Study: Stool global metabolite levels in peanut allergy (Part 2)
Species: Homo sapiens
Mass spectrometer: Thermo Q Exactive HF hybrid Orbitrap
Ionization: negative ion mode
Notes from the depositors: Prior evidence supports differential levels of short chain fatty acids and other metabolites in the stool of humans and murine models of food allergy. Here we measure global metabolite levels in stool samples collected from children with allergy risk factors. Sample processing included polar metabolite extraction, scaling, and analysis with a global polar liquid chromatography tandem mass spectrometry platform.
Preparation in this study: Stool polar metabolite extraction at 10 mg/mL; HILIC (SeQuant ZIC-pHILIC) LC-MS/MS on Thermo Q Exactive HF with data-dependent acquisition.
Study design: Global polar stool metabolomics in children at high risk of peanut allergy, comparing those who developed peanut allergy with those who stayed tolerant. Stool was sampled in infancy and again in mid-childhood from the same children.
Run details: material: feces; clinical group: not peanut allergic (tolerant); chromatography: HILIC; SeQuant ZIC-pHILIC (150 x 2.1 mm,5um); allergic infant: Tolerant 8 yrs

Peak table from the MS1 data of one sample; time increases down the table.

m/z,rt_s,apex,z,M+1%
337.0558,508,7.4e4,-,-
256.0830,508,7.2e4,-,-
145.0502,508,6.2e4,-,-
89.0085,508,5.4e4,-,-
243.0510,508,5.2e4,-,-
197.0121,508,5.1e4,-,-
344.1828,508,4.5e4,-,-
181.0865,508,4.4e4,-,-
131.0345,509,2.2e5,-,-
113.0236,509,2.0e5,-,-
310.0796,509,9.6e4,-,-
135.0446,509,8.0e4,-,-
96.9688,509,6.7e4,-,-
72.9920,509,5.1e4,-,-
114.9356,509,4.9e4,-,-
212.0409,509,4.3e4,-,-
151.0596,511,3.1e5,-,-
121.0288,511,1.1e5,-,-
136.0399,511,8.9e4,-,-
341.1212,511,8.9e4,-,-
309.0589,511,8.6e4,-,-
217.0284,511,8.5e4,-,-
439.1584,511,6.9e4,-,-
235.0392,513,1.6e5,-,-
192.0331,513,1.4e5,-,-
101.0235,513,1.0e5,-,-
215.0668,513,7.2e4,-,-
389.1717,513,5.8e4,-,-
237.0514,513,4.7e4,-,-
121.0492,513,4.6e4,-,-
280.0287,514,2.8e5,1,12
235.0083,514,1.7e5,-,-
253.0717,514,1.2e5,-,-
150.5863,514,6.1e4,-,-
273.0810,514,5.9e4,-,-
331.0894,514,5.7e4,-,-
151.4667,514,5.5e4,-,-
319.0970,514,4.7e4,-,-
113.0598,514,4.6e4,-,-
127.0637,514,4.5e4,-,-
150.9927,515,3.0e5,1,9
121.0500,515,6.8e4,-,-
93.5458,515,6.2e4,-,-
316.1513,515,5.8e4,-,-
108.0190,515,5.2e4,-,-
147.0294,515,4.4e4,-,-
101.0235,517,1.1e5,-,-
198.0403,517,6.6e4,-,-
261.0991,517,6.0e4,-,-
424.1109,517,5.8e4,-,-
185.0928,517,5.5e4,-,-
214.0216,518,3.1e5,-,-
247.1185,518,3.1e5,1,13
228.0988,518,3.1e5,1,10
333.0957,518,3.0e5,-,-
157.1229,518,1.7e5,-,-
225.0071,518,1.6e5,-,-
323.0304,518,1.4e5,-,-
325.0416,518,1.4e5,-,-
113.0237,518,1.1e5,-,-
145.0613,518,8.0e4,-,-
96.9687,518,6.6e4,-,-
108.0196,518,6.6e4,-,-
170.0943,518,6.5e4,-,-
239.0595,518,5.8e4,-,-
259.1666,518,5.4e4,-,-
129.0551,518,5.2e4,-,-
397.1867,518,5.0e4,-,-
191.0994,518,5.0e4,-,-
123.0549,518,4.8e4,-,-
249.0980,518,4.7e4,-,-
145.0136,519,2.0e5,-,-
261.1344,519,1.3e5,1,9
214.0830,519,1.0e5,-,-
305.1607,519,5.2e4,-,-
171.0553,521,1.6e5,-,-
117.0550,521,1.2e5,-,-
188.0670,521,1.1e5,-,-
180.0523,521,9.8e4,-,-
93.5459,521,9.6e4,-,-
304.0628,521,6.4e4,-,-
231.1236,521,5.1e4,-,-
297.0475,521,4.9e4,-,-
115.0394,521,4.9e4,-,-
173.0449,521,4.5e4,-,-
193.0503,522,3.0e5,2,22
172.0611,522,1.2e5,-,-
238.0831,522,9.2e4,-,-
330.1672,522,9.0e4,-,-
307.0940,522,7.9e4,-,-
147.0658,522,6.9e4,-,-
349.1152,522,6.5e4,-,-
384.2138,522,6.3e4,-,-
236.0597,524,3.1e5,-,-
183.0407,524,1.2e5,-,-
149.0716,524,1.2e5,-,-
313.1041,524,1.0e5,-,-
203.0670,524,5.3e4,-,-
186.0766,524,5.3e4,-,-
119.0343,524,5.1e4,-,-
